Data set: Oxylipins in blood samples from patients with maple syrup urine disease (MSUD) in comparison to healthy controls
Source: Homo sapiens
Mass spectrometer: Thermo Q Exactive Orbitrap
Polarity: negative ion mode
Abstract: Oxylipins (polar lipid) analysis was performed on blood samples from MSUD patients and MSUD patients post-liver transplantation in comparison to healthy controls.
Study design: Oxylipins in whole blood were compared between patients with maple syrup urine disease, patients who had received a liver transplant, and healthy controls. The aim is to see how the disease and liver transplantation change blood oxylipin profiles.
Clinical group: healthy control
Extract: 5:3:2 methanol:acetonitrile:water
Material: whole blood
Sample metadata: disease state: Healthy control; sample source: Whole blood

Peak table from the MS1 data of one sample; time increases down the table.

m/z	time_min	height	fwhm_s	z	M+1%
174.860	2.59	4.9e4	31	-	-
155.107	2.59	4.8e4	10	-	-
253.108	2.59	2.0e5	3	-	-
315.099	2.59	1.2e5	31	-	-
397.072	2.59	8.0e4	2	-	-
288.620	2.59	6.9e4	5	-	-
389.136	2.59	6.4e4	4	-	-
191.118	2.59	4.7e4	3	-	-
344.157	2.59	4.6e4	3	-	-
176.858	2.59	4.4e4	33	-	-
441.177	2.59	4.4e4	2	-	-
613.360	2.60	2.9e5	3	1	38
411.239	2.60	1.4e5	5	1	25
416.186	2.60	8.6e4	4	-	-
464.302	2.61	4.8e4	2	-	-
169.123	2.61	4.9e5	3	1	11
358.224	2.61	1.6e5	3	-	-
309.102	2.61	1.1e5	4	-	-
426.212	2.61	9.8e4	3	-	-
327.136	2.61	8.1e4	4	-	-
622.324	2.61	7.3e4	7	-	-
511.255	2.61	5.6e4	3	-	-
188.092	2.61	5.4e4	2	-	-
237.111	2.61	5.2e4	4	-	-
427.215	2.61	5.2e4	1	-	-
629.355	2.61	5.1e4	3	-	-
144.102	2.61	5.1e4	2	-	-
314.234	2.61	4.8e4	2	-	-
397.206	2.61	4.7e4	3	-	-
617.198	2.61	4.5e4	3	-	-
180.859	2.62	8.1e4	38	-	-
149.047	2.62	7.8e4	4	-	-
795.268	2.62	7.3e4	3	1	44
232.931	2.62	4.2e4	92	-	-
565.302	2.62	9.5e4	3	-	-
709.237	2.62	5.4e4	9	-	-
492.178	2.63	3.4e5	3	1	31
160.975	2.64	2.1e5	4	-	-
266.021	2.64	4.5e4	4	-	-
193.090	2.64	8.2e4	4	-	-
597.236	2.64	8.1e4	4	-	-
232.922	2.64	5.6e4	102	-	-
553.229	2.64	5.2e4	2	-	-
211.134	2.64	5.0e4	8	-	-
302.661	2.65	1.4e5	4	2	33
606.329	2.65	5.9e4	3	-	-
523.219	2.65	5.4e4	3	-	-
329.115	2.66	2.6e5	14	1	19
276.049	2.66	2.1e5	5	-	-
200.129	2.66	1.8e5	4	-	-
435.146	2.66	1.8e5	4	1	22
246.905	2.66	1.6e5	5	-	-
469.227	2.66	1.4e5	4	1	22
271.155	2.66	5.7e4	9	-	-
338.020	2.66	5.3e4	4	-	-
244.908	2.67	1.7e5	5	-	-
178.858	2.67	5.5e4	37	-	-
220.941	2.67	1.1e5	5	-	-
177.859	2.67	5.7e4	35	-	-
222.938	2.68	7.0e4	5	-	-
176.951	2.68	5.2e4	84	-	-
525.271	2.68	5.2e4	3	-	-
459.141	2.68	4.9e4	3	-	-
335.102	2.68	3.8e5	4	1	22
371.190	2.68	1.6e5	3	1	22
263.129	2.68	1.2e5	3	-	-
397.072	2.68	7.4e4	4	-	-
216.132	2.68	4.6e4	7	-	-
415.198	2.69	3.4e5	3	1	23
460.213	2.69	1.4e5	7	1	22
663.232	2.69	1.3e5	11	1	38
197.118	2.69	5.5e4	12	-	-
381.095	2.69	4.5e4	3	-	-
403.089	2.70	7.4e4	4	-	-
269.130	2.70	6.8e4	3	-	-
627.376	2.70	6.5e4	2	-	-
371.078	2.70	5.3e4	3	-	-
508.173	2.70	4.6e4	24	-	-
437.180	2.70	4.5e4	2	-	-
441.177	2.70	4.4e4	2	-	-
381.107	2.70	4.8e4	3	-	-
215.128	2.71	3.5e5	9	-	-
333.208	2.71	3.4e5	3	1	24
511.219	2.71	1.4e5	3	-	-
252.073	2.71	1.0e5	4	-	-
328.904	2.71	6.4e4	58	-	-
521.203	2.71	6.2e4	4	-	-
329.902	2.71	5.4e4	103	-	-
114.950	2.71	5.2e4	68	-	-
343.978	2.71	5.1e4	6	-	-
116.924	2.71	5.1e4	5	-	-
344.157	2.71	4.6e4	4	-	-
402.214	2.71	4.5e4	2	-	-
324.068	2.71	4.3e4	2	-	-
481.208	2.72	1.3e5	5	1	29
409.224	2.72	5.5e4	2	-	-
254.917	2.72	4.4e4	88	-	-
307.119	2.73	6.8e4	3	-	-
327.135	2.73	1.2e5	4	-	-
473.163	2.73	5.8e4	6	-	-
272.959	2.74	6.1e4	82	-	-
522.189	2.74	5.4e4	3	-	-
293.117	2.74	4.8e4	3	-	-
348.044	2.74	4.3e4	19	-	-
336.658	2.74	1.2e5	5	2	38
674.322	2.74	4.5e4	3	-	-
373.141	2.76	2.3e5	3	1	20
129.018	2.77	8.9e4	120	-	-
204.081	2.77	5.3e4	4	-	-
175.064	2.77	5.0e4	80	-	-
165.018	2.77	4.4e4	90	-	-
446.292	2.78	3.6e5	3	1	32
343.130	2.78	1.4e5	3	-	-
472.662	2.78	1.1e5	7	-	-
472.213	2.78	9.8e4	7	-	-
371.125	2.78	5.8e4	6	-	-
239.119	2.78	4.9e4	4	-	-
631.242	2.78	4.2e4	5	-	-
639.247	2.78	1.7e5	3	1	41
629.226	2.78	1.7e5	5	1	34
193.035	2.78	1.4e5	115	-	-
616.291	2.78	1.2e5	4	1	29
283.109	2.78	9.1e4	5	-	-
264.891	2.78	5.9e4	4	-	-
344.012	2.78	4.3e4	8	-	-
337.143	2.79	4.8e5	3	1	16
135.030	2.79	5.0e4	92	-	-
677.247	2.79	4.9e4	2	-	-
116.924	2.79	4.6e4	8	-	-
479.970	2.79	8.2e4	65	-	-
237.113	2.79	7.5e4	3	-	-
266.889	2.79	6.4e4	5	-	-
223.046	2.79	4.8e4	100	-	-
310.164	2.80	2.3e5	4	1	20
160.975	2.80	2.1e5	10	-	-
775.680	2.80	2.1e5	3	-	-
169.086	2.80	1.1e5	66	-	-
427.198	2.80	7.2e4	3	-	-
646.221	2.80	5.0e4	1	-	-
222.113	2.81	2.5e5	4	1	14
282.629	2.81	9.4e4	5	2	33
146.897	2.81	4.9e4	28	-	-
249.978	2.81	4.3e4	82	-	-
431.229	2.82	8.5e4	6	-	-
289.054	2.83	4.3e4	2	-	-
522.189	2.84	1.2e5	3	1	32
190.888	2.84	8.8e4	36	-	-
469.227	2.84	8.7e4	4	-	-
201.149	2.84	4.2e4	15	-	-
190.948	2.84	4.2e4	9	-	-
215.051	2.85	8.4e4	4	-	-
227.129	2.86	3.1e5	10	1	14
230.122	2.86	1.2e5	3	-	-
160.975	2.86	2.2e5	3	-	-
251.096	2.86	1.3e5	9	-	-
183.138	2.86	5.9e4	3	-	-
188.951	2.86	5.0e4	8	-	-
369.228	2.86	4.8e4	8	-	-
271.155	2.86	4.4e4	4	-	-
179.107	2.86	4.4e4	3	-	-
223.097	2.87	1.2e5	4	-	-
343.130	2.87	9.9e4	3	-	-
268.983	2.87	8.3e4	4	-	-
255.620	2.87	5.0e4	4	-	-
312.973	2.87	4.5e4	3	-	-
267.124	2.87	7.1e4	4	-	-
495.224	2.88	8.6e4	4	-	-
249.113	2.89	1.6e5	4	-	-
183.102	2.90	1.5e5	7	-	-
263.628	2.90	1.3e5	4	2	28
427.216	2.90	1.1e5	4	-	-
679.263	2.90	4.4e4	3	-	-
127.112	2.91	6.3e4	6	-	-
360.240	2.92	4.9e5	3	1	22
316.250	2.92	1.6e5	3	-	-
188.092	2.92	1.6e5	3	-	-
217.144	2.92	9.0e4	3	-	-
496.214	2.92	5.2e4	2	-	-
350.211	2.92	4.8e4	2	-	-
428.227	2.92	2.8e5	2	1	18
144.102	2.92	1.9e5	3	-	-
528.264	2.92	1.7e5	5	1	30
239.128	2.92	9.3e4	6	-	-
490.198	2.92	8.4e4	2	-	-
179.071	2.92	6.6e4	43	-	-
418.198	2.92	5.2e4	2	-	-
659.236	2.92	4.7e4	13	-	-
343.973	2.92	4.7e4	21	-	-
474.220	2.92	4.6e4	2	-	-
310.839	2.92	4.3e4	6	-	-
508.172	2.92	4.3e4	3	-	-
280.622	2.93	3.1e5	7	2	36
663.232	2.93	8.0e4	11	-	-
437.162	2.94	2.3e5	3	1	22
160.975	2.94	2.0e5	5	-	-
471.243	2.94	1.1e5	4	-	-
367.213	2.94	7.1e4	3	-	-
587.285	2.94	6.9e4	3	-	-
209.118	2.94	5.8e4	4	-	-
427.133	2.94	4.9e4	3	-	-
283.109	2.97	2.0e5	3	1	15
327.099	2.97	1.4e5	7	-	-
399.221	2.97	1.3e5	4	-	-
401.201	2.97	4.8e4	2	-	-
174.963	2.97	4.5e4	9	-	-
310.089	2.97	2.9e5	3	1	19
199.133	2.97	1.3e5	14	-	-
399.185	2.97	5.3e4	3	-	-
176.959	2.98	7.4e4	102	-	-
371.190	2.98	4.2e4	3	-	-
209.085	2.99	4.2e4	3	-	-
567.318	2.99	4.5e5	3	1	34
448.307	2.99	1.0e5	3	-	-
287.952	2.99	7.7e4	105	-	-
589.301	2.99	5.0e4	2	-	-
524.244	3.00	1.0e5	3	-	-
345.165	3.00	5.7e4	4	-	-
327.218	3.00	4.7e4	18	-	-
213.149	3.00	2.7e5	7	1	13
528.264	3.01	3.7e5	4	1	30
263.628	3.01	2.2e5	4	2	27
289.070	3.01	8.3e4	5	-	-
301.166	3.01	5.2e4	3	-	-
550.246	3.01	5.1e4	3	-	-
343.130	3.02	1.5e5	3	-	-
165.091	3.02	6.6e4	9	-	-
681.348	3.02	4.3e4	3	-	-
429.177	3.02	4.3e4	2	-	-
253.145	3.02	2.8e5	3	1	14
681.153	3.03	9.7e4	3	-	-
486.228	3.03	8.6e4	7	-	-
649.143	3.03	5.1e4	3	-	-
476.183	3.03	1.6e5	3	1	26
474.228	3.03	6.8e4	9	-	-
387.115	3.03	6.8e4	142	-	-
299.187	3.03	5.2e4	4	-	-
329.234	3.04	3.5e5	4	1	24
283.637	3.04	9.1e4	4	2	30
251.129	3.05	4.7e5	3	1	16
646.322	3.05	1.3e5	3	1	36
539.250	3.05	1.2e5	3	1	33
255.631	3.05	1.0e5	5	2	37
290.198	3.05	9.1e4	6	-	-
211.134	3.05	9.0e4	6	-	-
509.239	3.05	7.4e4	6	-	-
273.111	3.05	6.8e4	2	-	-
207.139	3.05	5.7e4	3	-	-
160.975	3.06	2.0e5	4	-	-
587.215	3.06	1.2e5	3	-	-
512.269	3.06	7.9e4	4	1	36
641.355	3.07	7.6e4	2	-	-
222.121	3.07	4.8e4	6	-	-
589.301	3.07	4.3e4	2	-	-
465.250	3.08	3.8e5	4	1	30
567.318	3.08	3.4e5	3	1	37
263.127	3.08	1.3e5	3	-	-
329.063	3.08	1.0e5	3	-	-
472.662	3.08	4.9e4	2	-	-
533.237	3.08	4.2e4	3	-	-
151.112	3.08	5.5e4	3	-	-
297.048	3.08	4.4e4	2	-	-
261.075	3.09	3.6e5	3	1	12
307.080	3.09	2.1e5	3	-	-
160.975	3.09	2.0e5	3	-	-
191.883	3.09	1.5e5	149	-	-
323.045	3.09	1.2e5	3	-	-
627.376	3.09	1.2e5	2	-	-
311.000	3.09	7.6e4	110	-	-
188.951	3.09	7.6e4	9	-	-
307.068	3.09	5.9e4	2	-	-
327.135	3.10	2.0e5	2	1	21
160.935	3.10	9.4e4	45	-	-
149.044	3.10	5.8e4	102	-	-
647.237	3.10	4.3e4	5	-	-
343.130	3.10	1.7e5	3	-	-
190.948	3.10	5.4e4	12	-	-
579.280	3.10	4.6e4	2	-	-
331.177	3.11	2.2e5	4	1	16
477.187	3.11	4.4e4	3	-	-
159.087	3.13	5.7e4	92	-	-
256.192	3.13	5.3e4	3	-	-
464.302	3.13	1.6e5	2	-	-
178.979	3.13	1.2e5	88	-	-
145.035	3.13	7.7e4	99	-	-
289.106	3.13	7.4e4	4	-	-
566.334	3.13	6.9e4	2	-	-
163.839	3.13	4.2e4	40	-	-
242.944	3.14	4.3e5	91	-	-
221.118	3.14	3.3e5	4	-	-
160.975	3.14	2.1e5	3	-	-
385.206	3.14	7.2e4	3	-	-
405.265	3.15	9.8e4	3	-	-
161.885	3.15	6.9e4	105	-	-
307.907	3.15	4.4e4	71	-	-
245.139	3.15	6.4e4	5	-	-
427.216	3.17	1.5e5	4	1	25
141.091	3.17	1.2e5	4	-	-
627.376	3.17	9.2e4	3	-	-
401.201	3.17	5.7e4	4	-	-
161.893	3.17	3.1e5	176	-	-
194.883	3.17	2.2e5	158	-	-
217.112	3.17	1.0e5	58	-	-
295.132	3.17	7.7e4	3	-	-
189.888	3.17	4.3e4	53	-	-
395.190	3.18	2.0e5	3	1	23
215.165	3.18	8.7e4	6	-	-
223.134	3.18	5.0e4	10	-	-
180.102	3.18	2.5e5	5	1	11
226.966	3.18	2.4e5	143	-	-
653.224	3.18	2.0e5	3	1	34
465.138	3.18	1.1e5	3	-	-
321.171	3.18	8.9e4	3	-	-
641.355	3.18	8.8e4	2	-	-
455.229	3.19	2.8e5	3	1	28
315.182	3.19	2.4e5	3	1	16
180.972	3.19	1.6e5	157	-	-
129.091	3.19	6.0e4	8	-	-
542.255	3.19	5.7e4	5	-	-
356.924	3.19	5.7e4	84	-	-
253.145	3.20	3.0e5	9	1	17
295.109	3.20	1.3e5	3	-	-
399.221	3.20	6.8e4	3	-	-
319.132	3.21	8.4e4	4	-	-
289.938	3.21	4.3e4	72	-	-
471.242	3.22	2.0e5	3	1	28
509.276	3.22	4.6e4	2	-	-
304.914	3.22	2.5e5	84	-	-
294.953	3.22	8.3e4	45	-	-
497.276	3.23	3.4e5	3	1	30
288.937	3.23	2.6e5	86	-	-
209.154	3.23	9.6e4	7	-	-
193.086	3.23	1.5e5	4	-	-
197.154	3.23	1.4e5	3	-	-
393.265	3.23	8.1e4	3	-	-
372.902	3.23	5.8e4	35	-	-
386.255	3.23	5.2e4	4	-	-
297.047	3.25	1.1e5	3	-	-
499.292	3.25	2.0e5	3	1	28
405.265	3.26	1.5e5	2	1	27
258.153	3.26	1.3e5	2	-	-
403.151	3.26	6.6e4	2	-	-
187.888	3.26	5.5e4	59	-	-
214.163	3.26	5.4e4	3	-	-
477.213	3.26	5.1e4	7	-	-
448.308	3.27	2.1e5	3	1	33
160.975	3.27	2.1e5	8	-	-
385.239	3.27	1.5e5	2	1	28
249.113	3.27	1.0e5	3	-	-
417.213	3.27	8.7e4	3	-	-
514.279	3.27	7.8e4	3	-	-
641.226	3.27	4.7e4	34	-	-
627.376	3.27	3.4e5	3	1	38
165.091	3.28	5.7e4	8	-	-
441.213	3.28	4.9e4	2	-	-
203.060	3.29	3.0e5	76	-	-
173.117	3.29	1.9e5	14	-	-
493.245	3.29	8.7e4	3	-	-
190.888	3.29	8.6e4	57	-	-
274.185	3.29	4.9e4	2	-	-
174.963	3.29	4.2e4	9	-	-
159.884	3.30	4.9e4	65	-	-
220.877	3.30	4.8e4	59	-	-
369.174	3.31	3.7e5	4	1	20
298.185	3.32	5.9e4	2	-	-
177.164	3.32	4.4e4	2	-	-
362.970	3.32	1.4e5	4	-	-
318.980	3.33	2.7e5	4	-	-
367.135	3.33	1.1e5	4	-	-
427.216	3.33	7.7e4	4	-	-
378.918	3.33	7.5e4	39	-	-
498.290	3.34	9.1e4	3	-	-
556.326	3.34	5.2e4	2	-	-
374.096	3.34	4.5e4	3	-	-
329.234	3.35	1.2e5	5	-	-
625.231	3.35	8.1e4	18	-	-
321.147	3.35	2.7e5	4	1	14
312.125	3.35	1.9e5	4	-	-
184.889	3.35	5.2e4	74	-	-
371.190	3.35	4.4e4	3	-	-
389.270	3.36	2.3e5	3	1	27
435.275	3.36	6.9e4	3	-	-
159.981	3.36	4.9e4	105	-	-
114.987	3.37	4.3e4	74	-	-
285.065	3.37	2.7e5	3	-	-
297.047	3.37	1.6e5	3	-	-
275.037	3.37	1.0e5	3	-	-
287.127	3.37	6.5e4	2	-	-
243.053	3.37	4.2e4	3	-	-
265.145	3.38	4.7e5	3	1	17
160.975	3.38	2.1e5	3	-	-
301.121	3.38	2.0e5	4	1	16
310.931	3.38	1.5e5	80	-	-
190.882	3.38	9.5e4	122	-	-
307.035	3.38	6.9e4	3	-	-
149.008	3.38	5.3e4	4	-	-
241.039	3.38	4.5e4	2	-	-
221.154	3.38	4.5e4	2	-	-
277.034	3.38	4.2e4	3	-	-
459.203	3.38	2.2e5	2	1	27
158.885	3.39	4.7e4	106	-	-
